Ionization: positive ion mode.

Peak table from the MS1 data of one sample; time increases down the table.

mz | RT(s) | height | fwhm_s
186.959 | 4 | 2.8e1 | 3
117.934 | 4 | 2.1e1 | 9
149.951 | 4 | 1.0e1 | 4
163.943 | 6 | 9.1e0 | 5
128.949 | 6 | 4.0e1 | 7
135.947 | 8 | 1.2e1 | 7
130.966 | 9 | 4.9e1 | 3
117.938 | 9 | 1.6e1 | 4
182.975 | 10 | 9.4e0 | 8
186.957 | 11 | 3.6e1 | 3
112.958 | 12 | 1.2e1 | 4
143.954 | 13 | 2.0e1 | 4
130.965 | 15 | 4.3e1 | 9
158.002 | 16 | 1.0e1 | 6
159.963 | 18 | 1.3e1 | 3
112.960 | 18 | 1.2e1 | 5
143.956 | 19 | 2.0e1 | 6
186.956 | 20 | 2.8e1 | 4
117.935 | 21 | 2.1e1 | 9
258.888 | 22 | 1.1e1 | 7
186.957 | 24 | 2.7e1 | 5
107.952 | 25 | 1.3e1 | 6
113.963 | 26 | 4.4e1 | 18
142.961 | 26 | 1.5e1 | 8
114.973 | 26 | 1.0e1 | 10
139.960 | 27 | 1.0e1 | 4
135.945 | 28 | 1.0e1 | 4
107.957 | 32 | 9.3e0 | 4
130.964 | 32 | 4.0e1 | 18
145.927 | 32 | 2.7e1 | 5
117.936 | 32 | 2.6e1 | 5
115.964 | 32 | 9.1e0 | 3
186.954 | 33 | 2.5e1 | 9
139.980 | 33 | 1.1e1 | 6
112.957 | 33 | 1.0e1 | 9
128.950 | 34 | 3.5e1 | 12
143.959 | 34 | 2.0e1 | 7
113.961 | 35 | 4.2e1 | 10
114.972 | 36 | 1.0e1 | 4
142.960 | 37 | 1.1e1 | 4
117.932 | 38 | 2.4e1 | 8
143.954 | 40 | 2.2e1 | 6
129.139 | 41 | 2.0e1 | 2
146.166 | 42 | 6.0e1 | 5
105.001 | 42 | 2.4e1 | 3
598.792 | 42 | 2.1e1 | 3
526.894 | 43 | 6.5e1 | 3
215.913 | 43 | 5.5e1 | 4
445.823 | 43 | 5.3e1 | 3
614.862 | 43 | 4.9e1 | 3
256.935 | 43 | 4.9e1 | 4
446.823 | 43 | 4.3e1 | 4
645.823 | 43 | 3.5e1 | 3
241.999 | 43 | 3.0e1 | 4
367.872 | 43 | 3.0e1 | 3
110.314 | 43 | 2.2e1 | 3
110.261 | 43 | 1.8e1 | 3
441.868 | 43 | 6.6e1 | 3
613.866 | 43 | 6.5e1 | 3
557.851 | 43 | 5.6e1 | 4
327.896 | 43 | 5.2e1 | 3
481.855 | 43 | 4.5e1 | 4
482.851 | 43 | 4.4e1 | 4
756.828 | 43 | 4.3e1 | 3
754.853 | 43 | 3.0e1 | 4
497.899 | 43 | 2.8e1 | 4
222.905 | 43 | 2.1e1 | 4
244.000 | 43 | 1.7e1 | 4
930.748 | 43 | 1.6e1 | 4
110.542 | 43 | 1.4e1 | 4
873.766 | 43 | 1.2e1 | 3
687.784 | 43 | 1.0e1 | 3
269.948 | 44 | 6.5e1 | 4
100.021 | 44 | 3.5e1 | 4
475.784 | 44 | 3.2e1 | 4
117.946 | 44 | 3.1e1 | 4
130.017 | 44 | 2.4e1 | 5
369.866 | 44 | 2.2e1 | 3
399.828 | 44 | 1.9e1 | 3
569.832 | 44 | 1.9e1 | 3
696.667 | 47 | 6.8e1 | 3
210.882 | 48 | 4.8e1 | 2
928.512 | 48 | 5.7e1 | 3
620.648 | 49 | 5.3e1 | 5
484.698 | 51 | 6.4e1 | 4
120.063 | 51 | 3.7e1 | 3
366.876 | 51 | 1.4e1 | 3
118.083 | 52 | 3.0e1 | 2
177.060 | 52 | 2.8e1 | 5
221.024 | 53 | 1.5e1 | 4
382.081 | 54 | 4.0e1 | 2
513.121 | 54 | 3.3e1 | 3
247.042 | 55 | 5.4e1 | 4
265.014 | 56 | 2.9e1 | 7
475.167 | 56 | 5.5e1 | 4
868.248 | 56 | 5.0e1 | 3
1049.297 | 56 | 4.7e1 | 3
645.149 | 56 | 3.1e1 | 5
1407.922 | 56 | 3.1e1 | 2
279.043 | 57 | 6.5e1 | 3
